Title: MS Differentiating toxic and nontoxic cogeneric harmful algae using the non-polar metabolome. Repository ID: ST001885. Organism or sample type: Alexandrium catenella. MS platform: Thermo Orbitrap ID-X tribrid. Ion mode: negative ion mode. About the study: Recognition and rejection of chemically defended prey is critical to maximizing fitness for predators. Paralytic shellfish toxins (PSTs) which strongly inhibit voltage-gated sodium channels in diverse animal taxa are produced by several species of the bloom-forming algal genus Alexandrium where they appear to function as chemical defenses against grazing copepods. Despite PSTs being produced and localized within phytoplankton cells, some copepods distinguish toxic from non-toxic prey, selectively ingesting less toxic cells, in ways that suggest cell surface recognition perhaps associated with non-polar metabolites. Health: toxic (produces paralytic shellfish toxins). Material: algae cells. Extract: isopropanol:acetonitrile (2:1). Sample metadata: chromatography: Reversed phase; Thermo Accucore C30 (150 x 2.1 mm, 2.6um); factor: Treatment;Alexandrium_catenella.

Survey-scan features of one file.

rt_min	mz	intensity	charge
0.69	197.808	1.8e7	-
0.69	195.811	1.5e7	-
0.69	199.805	8.5e6	-
0.69	153.869	2.6e6	-
0.69	155.866	2.0e6	-
0.69	207.837	1.1e6	-
0.69	205.840	1.1e6	-
0.69	255.823	5.4e5	-
0.70	160.842	6.1e6	1
0.70	164.836	2.0e6	1
0.71	283.130	8.2e5	-
0.71	723.503	5.5e5	1
0.71	345.130	5.4e5	1
0.72	157.908	8.3e5	-
0.73	226.966	6.7e5	1
0.74	216.937	1.4e6	1
0.74	266.925	7.7e5	-
0.74	216.981	7.7e5	1
0.74	370.876	6.6e5	1
0.75	262.931	6.8e6	1
0.75	244.870	5.7e6	1
0.75	256.896	3.7e6	1
0.75	376.910	1.9e6	1
0.75	263.931	1.8e6	1
0.75	366.881	1.6e6	1
0.75	279.921	1.0e6	1
0.75	482.860	6.5e5	1
0.75	480.863	6.5e5	-
0.75	444.898	6.3e5	1
0.75	490.892	5.9e5	1
0.76	252.902	1.0e7	1
0.76	242.873	4.7e6	1
0.76	253.903	2.8e6	1
0.76	234.841	1.4e6	1
0.76	245.871	1.4e6	1
0.76	243.874	1.2e6	-
0.76	232.844	8.8e5	-
0.76	330.917	5.4e5	-
0.77	155.911	1.2e6	1
0.78	182.930	7.4e5	-
0.80	272.960	5.3e6	1
0.80	386.939	1.6e6	1
0.80	273.960	1.4e6	1
0.81	487.306	1.1e6	1
0.81	159.979	1.0e6	-
0.82	158.978	6.9e6	1
0.82	713.474	1.3e6	1
0.82	371.126	9.4e5	1
0.82	205.840	6.9e5	-
0.83	325.129	1.5e6	1
0.83	723.503	1.1e6	1
0.83	297.134	7.7e5	-
0.83	507.157	6.8e5	1
0.83	407.103	5.4e5	-
0.84	405.132	7.0e5	-
0.86	193.816	9.3e5	-
0.86	155.865	8.3e5	-
0.86	207.837	5.7e5	-
0.87	425.174	5.8e5	1
0.88	195.811	1.3e7	1
0.88	201.802	1.9e6	-
0.88	153.868	9.5e5	-
0.89	197.808	1.9e7	1
0.89	389.137	1.1e6	1
0.90	242.177	8.0e5	-
0.90	423.179	7.5e5	1
0.90	465.190	6.3e5	1
0.91	350.126	1.1e6	1
0.92	449.150	6.6e5	1
0.93	174.956	6.0e5	-
0.94	571.276	7.9e5	1
0.95	158.975	2.4e6	-
0.96	221.082	7.5e5	1
0.96	249.153	5.8e5	-
1.02	1113.708	9.5e5	1
1.07	534.229	6.7e5	1
1.10	351.181	6.3e5	1
1.12	293.176	8.3e5	-
1.16	719.340	8.9e5	-
1.16	269.130	5.6e5	1
1.16	707.305	5.4e5	1
1.18	431.184	8.4e5	1
1.23	717.334	1.3e7	1
1.26	552.319	5.6e5	1
1.26	1113.708	7.8e5	-
1.28	170.833	5.6e5	-
1.29	208.098	8.0e5	1
1.30	265.148	3.4e6	1
1.31	562.956	9.8e5	1
1.32	709.321	6.0e5	1
1.33	719.349	1.7e7	1
1.34	297.153	6.7e6	1
1.36	807.436	6.4e5	1
1.38	547.251	6.2e5	1
1.39	623.268	2.7e6	1
1.39	536.345	7.4e5	1
1.41	527.254	6.4e5	-
1.42	669.258	2.3e6	-
1.42	545.254	2.0e6	1
1.43	555.280	4.6e7	1
1.43	509.277	9.4e5	1
1.43	1065.564	6.6e5	1
1.45	670.261	8.3e5	1
1.46	821.452	1.9e6	1
1.46	1097.713	1.0e6	1
1.49	557.296	6.8e6	1
1.49	745.365	3.5e6	1
1.49	612.953	6.1e5	1
1.50	197.808	1.7e6	-
1.50	199.805	9.2e5	-
1.50	478.272	9.7e5	1
1.51	311.169	1.9e7	1
1.51	289.181	1.6e6	1
1.51	309.174	9.7e5	1
1.54	420.229	1.5e6	1
1.54	772.504	8.8e5	1
1.55	625.284	6.8e5	1
1.57	967.669	1.3e6	1
1.57	627.284	1.0e6	1
1.57	496.306	5.4e5	1
1.58	506.334	4.1e7	1
1.58	446.313	1.3e6	1
1.63	1097.713	7.4e5	1
1.64	383.223	1.1e6	1
1.67	421.227	1.6e6	1
1.69	662.950	2.8e6	1
1.71	365.248	1.2e6	1
1.71	788.975	8.1e5	1
1.71	651.299	6.5e5	1
1.72	448.261	7.4e6	1
1.72	562.253	8.9e5	1
1.72	1167.732	5.7e5	1
1.73	606.364	3.0e7	1
1.73	583.312	7.3e6	1
1.74	293.180	1.5e6	1
1.74	886.551	7.4e5	1
1.75	325.184	2.1e7	1
1.77	666.386	5.9e5	1
1.78	712.947	1.0e6	1
1.80	509.298	7.3e5	1
1.80	340.203	6.2e5	-
1.80	859.449	6.0e5	-
1.81	857.433	8.0e5	1
1.82	656.401	1.1e6	1
1.83	383.259	1.1e6	1
1.84	369.207	9.2e5	1
1.86	555.284	2.0e6	1
1.86	374.327	1.1e6	1
1.86	859.449	7.9e5	-
1.86	353.212	4.6e6	1
1.86	685.179	1.3e6	1
1.88	1049.533	6.3e5	1
1.90	536.372	5.5e5	-
1.91	427.286	1.7e6	1
1.92	158.975	1.2e6	-
1.93	337.206	1.6e6	1
1.93	307.195	7.8e5	1
1.94	339.199	2.8e7	1
1.95	669.184	6.8e6	1
1.95	341.212	2.9e6	1
1.95	711.399	7.5e5	1
1.96	343.227	5.7e5	1
1.98	367.228	3.2e6	1
1.98	828.567	8.5e5	1
1.98	381.243	4.0e6	1
1.98	588.375	1.1e6	1
1.99	821.436	1.0e6	1
1.99	509.290	7.6e5	1
1.99	699.381	5.7e5	1
2.01	534.366	9.6e7	1
2.01	1023.732	5.1e6	1
2.01	369.243	3.7e6	1
2.01	474.344	2.3e6	1
2.01	524.337	8.3e5	1
2.02	762.944	1.8e6	1
2.02	1164.721	6.8e5	1
2.02	602.352	5.9e5	1
2.04	594.385	2.3e6	1
2.05	618.385	5.8e5	1
2.06	505.303	9.0e5	1
2.06	887.480	5.6e5	1
2.08	383.328	5.4e5	1
2.09	473.283	1.1e7	1
2.09	675.354	3.7e6	1
2.09	655.205	1.1e6	1
2.10	639.173	5.1e6	1
2.10	685.179	2.2e6	1
2.10	321.210	1.3e6	1
2.10	351.221	8.3e5	1
2.12	847.488	2.1e6	1
2.12	158.975	1.5e6	1
2.12	685.215	6.1e5	1
2.14	684.433	2.4e6	1
2.14	812.941	1.6e6	1
2.15	397.275	3.1e7	1
2.15	1005.507	1.4e6	1
2.15	987.497	1.0e6	1
2.15	511.269	6.7e5	1
2.16	862.533	6.8e5	1
2.17	835.452	7.6e6	1
2.17	681.296	9.5e5	1
2.17	866.510	6.6e5	1
2.18	537.329	1.2e6	1
2.18	795.274	5.8e5	1
2.19	989.512	2.9e6	1
2.19	1007.523	2.8e6	1
2.20	991.528	3.1e6	1
2.20	701.427	7.1e5	1
2.21	560.380	9.9e6	1
2.21	667.168	2.3e6	1
2.21	653.189	8.4e5	1
2.21	369.207	8.0e5	1
2.21	686.427	2.8e6	1
2.21	489.278	1.2e6	1
2.21	849.468	9.4e5	1
2.21	661.417	6.6e5	1
2.21	848.553	5.4e5	1
2.23	339.232	8.2e6	1
2.23	862.938	3.7e6	1
2.23	563.343	9.5e5	1
2.24	843.454	7.3e6	1
2.24	711.231	2.1e6	1
2.24	861.468	8.0e5	1
2.25	827.459	6.8e6	1
2.25	825.444	4.0e6	1
2.25	912.935	1.4e6	1
2.26	703.145	1.5e6	1
2.26	158.975	9.5e5	-
2.28	758.422	3.3e6	2
2.28	763.440	7.1e5	1
2.30	1035.554	3.1e6	1
2.30	845.470	1.6e6	1
2.30	829.475	1.5e6	1
2.30	736.432	6.0e5	2
2.31	1019.559	3.6e6	1
2.31	1017.544	2.1e6	1
2.32	562.396	4.2e6	1
2.32	365.248	1.7e6	1
2.32	425.306	1.5e6	1
2.32	327.233	1.3e6	1
2.32	447.297	7.1e5	1
2.32	1722.004	6.0e5	1
2.33	718.444	2.0e7	2
2.33	1437.897	3.6e6	1
2.33	1454.923	1.7e6	1
2.33	875.520	1.1e6	1
2.33	170.833	7.6e5	-
2.33	168.836	5.6e5	-
2.33	863.484	4.2e6	1
2.33	962.932	1.0e6	-
2.33	890.564	9.0e5	1
2.34	894.541	8.4e5	1
2.36	1037.567	3.7e6	1
2.37	923.589	2.4e7	1
2.37	940.580	6.9e5	1
2.38	367.264	3.9e7	1
2.38	913.561	4.9e6	1
2.38	871.486	2.2e6	1
2.38	853.475	1.3e6	1
2.38	349.241	8.3e5	1
2.38	429.286	5.8e5	-
2.39	421.275	5.5e5	-
2.40	667.533	5.4e7	1
2.40	666.536	1.3e7	-
2.40	729.366	2.5e6	1
2.40	942.595	2.0e6	1
2.40	826.446	1.1e6	-
2.40	455.302	8.0e5	1
2.40	604.425	7.4e5	1
2.40	457.333	7.3e5	-
2.40	831.457	7.1e5	1
2.40	913.499	6.2e5	1
2.40	687.393	6.1e5	1
2.40	889.499	6.1e5	1
2.40	842.491	5.8e5	1
2.40	677.367	5.4e5	-
2.41	953.509	5.1e6	1
2.41	429.195	4.7e6	1
2.41	313.239	2.9e6	1
2.41	969.504	2.6e6	1
2.41	809.506	2.2e6	1
2.41	891.515	2.1e6	1
2.41	365.246	1.9e6	1
2.41	457.318	1.9e6	1
2.41	918.526	1.8e6	1
2.41	724.459	1.6e6	1
2.41	693.389	1.6e6	1
2.41	375.275	1.3e6	1
2.41	951.494	1.2e6	1
2.41	803.508	1.2e6	1
2.41	876.585	1.1e6	1
2.41	716.478	8.1e5	1
2.41	921.526	6.8e5	1
2.41	702.462	5.9e5	1
2.41	779.462	5.7e5	1
2.41	606.441	5.6e5	1
2.42	1724.020	3.1e6	1
2.42	857.506	1.2e6	1
2.43	907.595	6.5e6	1
2.43	158.975	5.7e6	1
2.43	855.490	2.1e6	1
2.43	714.462	1.6e6	1
2.43	873.501	1.2e6	1
2.43	817.488	1.1e6	1
2.43	159.975	6.5e5	-
2.43	685.435	6.2e5	1
2.43	829.524	5.5e5	1
2.44	897.566	1.8e6	1
2.44	1012.929	1.4e6	1
2.44	844.543	1.1e6	1
2.44	681.401	7.6e5	1
2.44	377.268	6.6e5	-
2.44	944.542	5.8e5	1
2.45	913.561	6.9e6	1
2.45	959.566	5.9e6	1
2.45	949.538	5.1e6	1
2.45	962.932	1.8e6	1
2.45	1017.544	1.6e6	1
2.45	892.580	8.1e5	1
2.45	976.556	7.9e5	1
2.45	908.575	5.8e5	1
2.45	810.501	5.7e5	1
2.45	1073.544	3.0e6	1
2.45	811.489	6.7e5	1
2.47	825.444	9.6e5	-
2.48	827.459	1.3e6	-
2.48	948.585	8.5e5	-
2.48	929.359	5.8e5	1
2.50	932.590	1.3e6	1
2.50	701.402	1.1e6	1
2.50	842.422	7.3e5	1
2.51	832.558	2.9e6	1
2.51	848.553	1.6e6	1
2.51	830.543	9.8e5	1
2.51	1062.926	7.9e5	1
2.52	765.435	1.5e6	1
2.52	912.561	7.7e5	-
2.54	808.501	1.3e6	1
2.54	855.490	6.9e5	-
2.54	865.509	6.8e5	1
2.54	857.506	6.6e5	-
2.54	841.532	5.8e5	1
2.56	499.365	7.3e5	1
2.57	695.404	8.7e5	1
2.58	606.441	1.9e6	1
2.58	783.436	1.8e6	1
2.59	973.516	1.1e8	1
2.59	1041.505	1.8e6	1
2.59	1902.037	1.6e6	1
2.59	963.489	1.1e6	1
2.59	1087.495	8.3e5	1
2.59	977.600	5.8e5	1
2.59	1856.029	5.7e5	1
2.60	811.522	1.5e6	1
2.60	897.505	8.4e5	1
2.62	837.537	6.7e5	1
2.63	385.343	3.0e6	1
2.63	870.523	9.3e5	1
2.63	1112.923	7.1e5	1
2.63	375.315	6.9e5	1
2.63	459.363	6.2e5	1
2.64	158.975	3.0e6	1
2.64	698.467	1.2e6	1
2.64	881.509	5.7e5	1
2.65	355.158	9.1e5	1
2.65	1043.520	9.0e5	1
2.66	975.531	1.6e8	1
2.66	1089.510	6.5e5	1
2.66	929.528	6.2e5	1
2.67	1906.069	2.8e6	1
2.67	965.505	1.4e6	1
2.67	1860.062	9.2e5	1
2.68	759.436	6.8e7	1
2.68	1689.972	1.7e6	1
2.68	883.468	2.4e6	1
2.72	588.430	9.5e6	1
2.72	158.975	3.2e6	1
2.72	922.569	6.5e5	1
2.73	620.456	6.8e5	1
2.73	481.354	5.6e5	1
2.74	576.430	5.7e7	1
2.74	723.595	1.5e7	1
2.74	722.599	3.4e6	-
2.74	457.227	2.0e6	1
2.74	393.278	1.7e6	1
2.74	403.307	1.6e6	1
2.74	433.333	1.0e6	1
2.74	341.269	9.7e5	-
2.74	637.386	6.3e5	1
2.75	885.483	1.5e6	1
2.75	407.296	1.4e6	1
2.75	876.585	9.1e5	1
2.75	799.465	8.5e5	1
2.75	699.423	7.9e5	1
2.75	1131.753	6.8e5	1
2.76	801.436	4.5e6	1
2.76	1342.897	1.0e6	1
2.77	925.442	3.6e6	1
2.77	828.454	1.3e6	1
2.78	811.464	3.6e8	1
